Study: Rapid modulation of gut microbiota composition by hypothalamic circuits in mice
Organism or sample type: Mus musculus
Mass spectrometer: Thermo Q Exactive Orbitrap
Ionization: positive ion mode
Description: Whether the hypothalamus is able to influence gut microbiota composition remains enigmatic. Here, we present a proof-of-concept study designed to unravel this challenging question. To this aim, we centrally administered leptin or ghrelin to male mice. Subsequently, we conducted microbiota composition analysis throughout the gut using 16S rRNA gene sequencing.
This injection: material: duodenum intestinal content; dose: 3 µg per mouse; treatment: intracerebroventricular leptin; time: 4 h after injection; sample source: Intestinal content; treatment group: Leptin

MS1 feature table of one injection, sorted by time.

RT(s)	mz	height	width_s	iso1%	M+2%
770	444.318	1.0e5	36	-	-
770	386.185	1.0e5	13	-	-
770	119.083	5.4e4	74	-	-
770	172.108	5.2e4	93	-	-
770	171.113	5.1e4	51	-	-
770	213.123	4.5e4	71	-	-
770	228.171	4.5e4	32	-	-
770	181.097	3.8e4	32	-	-
773	121.065	4.6e5	39	11	-
773	148.097	3.5e5	23	-	-
773	113.107	1.2e5	19	-	-
773	166.094	9.9e4	58	-	-
776	177.087	1.4e6	13	-	-
776	141.113	1.0e6	55	-	-
776	331.197	3.1e5	13	-	-
776	262.103	1.8e5	16	-	-
776	116.107	1.6e5	144	-	-
776	139.050	1.1e5	247	-	-
776	151.096	9.2e4	84	-	-
776	278.196	6.8e4	13	-	-
776	240.925	6.8e4	26	-	-
776	234.956	6.5e4	32	-	-
776	92.037	5.5e4	151	-	-
776	133.074	5.1e4	29	-	-
776	310.310	4.6e4	68	-	-
776	348.310	4.5e4	48	-	-
776	186.124	4.1e4	42	-	-
776	145.985	4.0e4	32	-	-
776	174.127	3.6e4	32	-	-
779	207.097	1.9e6	13	7	-
779	350.733	1.5e6	13	38	-
779	700.460	1.0e6	13	30	-
779	242.115	9.0e5	16	-	-
779	358.208	6.2e5	13	-	-
779	169.097	3.7e5	32	-	-
779	142.948	2.3e5	29	-	-
779	252.144	1.7e5	16	-	-
779	132.097	1.7e5	48	-	-
779	292.114	1.5e5	10	-	-
779	81.042	1.5e5	96	-	-
